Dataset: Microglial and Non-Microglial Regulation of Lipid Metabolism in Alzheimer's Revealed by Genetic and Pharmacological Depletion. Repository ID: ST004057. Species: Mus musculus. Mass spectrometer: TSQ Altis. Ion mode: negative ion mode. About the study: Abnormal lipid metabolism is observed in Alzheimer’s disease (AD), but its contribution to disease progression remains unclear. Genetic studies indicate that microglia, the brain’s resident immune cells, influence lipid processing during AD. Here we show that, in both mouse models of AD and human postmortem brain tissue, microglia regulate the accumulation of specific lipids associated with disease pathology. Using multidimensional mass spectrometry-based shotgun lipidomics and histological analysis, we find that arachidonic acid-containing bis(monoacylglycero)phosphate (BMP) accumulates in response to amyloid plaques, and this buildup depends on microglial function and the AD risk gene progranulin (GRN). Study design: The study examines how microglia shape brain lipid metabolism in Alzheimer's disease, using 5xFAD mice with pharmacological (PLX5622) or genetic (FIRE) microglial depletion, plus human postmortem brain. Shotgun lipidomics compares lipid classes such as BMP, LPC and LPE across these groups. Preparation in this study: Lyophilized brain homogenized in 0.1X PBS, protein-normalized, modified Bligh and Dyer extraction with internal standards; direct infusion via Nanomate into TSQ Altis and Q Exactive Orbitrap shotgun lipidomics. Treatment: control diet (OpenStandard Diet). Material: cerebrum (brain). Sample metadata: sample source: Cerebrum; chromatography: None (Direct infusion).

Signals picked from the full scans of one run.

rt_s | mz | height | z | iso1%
34 | 979.5 | 4.4e4 | - | -
34 | 859.6 | 4.3e4 | - | -
34 | 782.9 | 4.1e4 | - | -
34 | 800.5 | 3.9e4 | - | -
34 | 852.1 | 3.9e4 | 1 | 77
34 | 928.3 | 3.9e4 | - | -
34 | 972.8 | 3.9e4 | - | -
34 | 681.5 | 3.8e4 | - | -
34 | 740.3 | 3.5e4 | - | -
34 | 991.6 | 3.3e4 | - | -
34 | 978.5 | 3.1e4 | - | -
34 | 763.2 | 9.7e4 | - | -
34 | 674.8 | 6.4e4 | - | -
34 | 890.9 | 5.6e4 | - | -
34 | 880.4 | 5.2e4 | - | -
34 | 759.6 | 5.1e4 | - | -
34 | 874.7 | 4.6e4 | - | -
34 | 757.9 | 4.6e4 | - | -
34 | 703.6 | 4.4e4 | - | -
34 | 947.6 | 3.8e4 | - | -
34 | 934.5 | 3.7e4 | 1 | 86
34 | 624.3 | 3.5e4 | - | -
35 | 725.2 | 7.3e4 | - | -
35 | 685.2 | 6.5e4 | - | -
35 | 600.3 | 6.3e4 | - | -
35 | 601.2 | 5.8e4 | - | -
35 | 806.8 | 5.5e4 | - | -
35 | 724.1 | 5.4e4 | - | -
35 | 893.6 | 4.8e4 | - | -
35 | 630.2 | 4.6e4 | - | -
35 | 948.8 | 4.5e4 | - | -
35 | 660.3 | 4.4e4 | - | -
35 | 733.0 | 4.1e4 | - | -
35 | 613.3 | 4.0e4 | - | -
35 | 999.0 | 3.7e4 | - | -
35 | 992.4 | 3.4e4 | 1 | 63
35 | 924.0 | 2.8e4 | - | -
36 | 684.0 | 7.8e4 | - | -
36 | 615.3 | 6.9e4 | - | -
36 | 636.2 | 6.2e4 | 1 | 59
36 | 719.8 | 5.9e4 | - | -
36 | 816.6 | 5.9e4 | - | -
36 | 926.0 | 4.3e4 | - | -
36 | 703.1 | 4.3e4 | - | -
36 | 631.7 | 4.1e4 | - | -
36 | 661.3 | 4.0e4 | - | -
36 | 975.2 | 3.9e4 | - | -
36 | 920.2 | 3.5e4 | - | -
36 | 958.4 | 3.2e4 | - | -
36 | 880.9 | 3.1e4 | - | -
36 | 656.2 | 2.9e4 | - | -
36 | 715.9 | 2.9e4 | - | -
36 | 855.3 | 2.7e4 | - | -
37 | 810.6 | 1.0e5 | - | -
37 | 739.8 | 6.3e4 | - | -
37 | 680.4 | 6.1e4 | - | -
37 | 857.5 | 5.6e4 | - | -
37 | 818.5 | 5.5e4 | - | -
37 | 905.7 | 4.5e4 | - | -
37 | 898.2 | 3.9e4 | - | -
37 | 815.0 | 3.7e4 | - | -
37 | 983.4 | 3.5e4 | - | -
37 | 916.5 | 3.1e4 | - | -
37 | 984.9 | 3.1e4 | 1 | 99
37 | 945.7 | 2.9e4 | - | -
37 | 988.5 | 2.8e4 | - | -
37 | 907.2 | 2.8e4 | - | -
37 | 952.9 | 2.6e4 | - | -
38 | 617.0 | 6.3e4 | - | -
38 | 806.2 | 5.9e4 | - | -
38 | 821.3 | 5.6e4 | - | -
38 | 707.7 | 5.0e4 | - | -
38 | 602.5 | 4.8e4 | - | -
38 | 942.4 | 4.4e4 | - | -
38 | 628.5 | 4.3e4 | - | -
38 | 876.7 | 4.3e4 | - | -
38 | 621.2 | 3.3e4 | - | -
38 | 987.8 | 2.6e4 | - | -
38 | 960.1 | 2.5e4 | - | -
38 | 600.6 | 7.3e4 | - | -
38 | 739.4 | 5.4e4 | - | -
38 | 883.1 | 4.5e4 | - | -
38 | 682.5 | 4.1e4 | - | -
38 | 904.4 | 4.1e4 | - | -
38 | 872.7 | 3.5e4 | - | -
38 | 814.3 | 3.4e4 | - | -
38 | 954.8 | 3.4e4 | - | -
38 | 963.9 | 3.0e4 | - | -
38 | 645.3 | 2.9e4 | - | -
38 | 867.6 | 2.4e4 | - | -
39 | 786.5 | 7.0e4 | - | -
39 | 716.6 | 6.3e4 | - | -
39 | 672.9 | 6.0e4 | - | -
39 | 645.8 | 6.0e4 | - | -
39 | 777.7 | 5.9e4 | - | -
39 | 664.8 | 5.4e4 | - | -
39 | 807.1 | 5.0e4 | - | -
39 | 673.8 | 4.9e4 | - | -
39 | 632.1 | 4.3e4 | - | -
39 | 622.3 | 4.2e4 | - | -
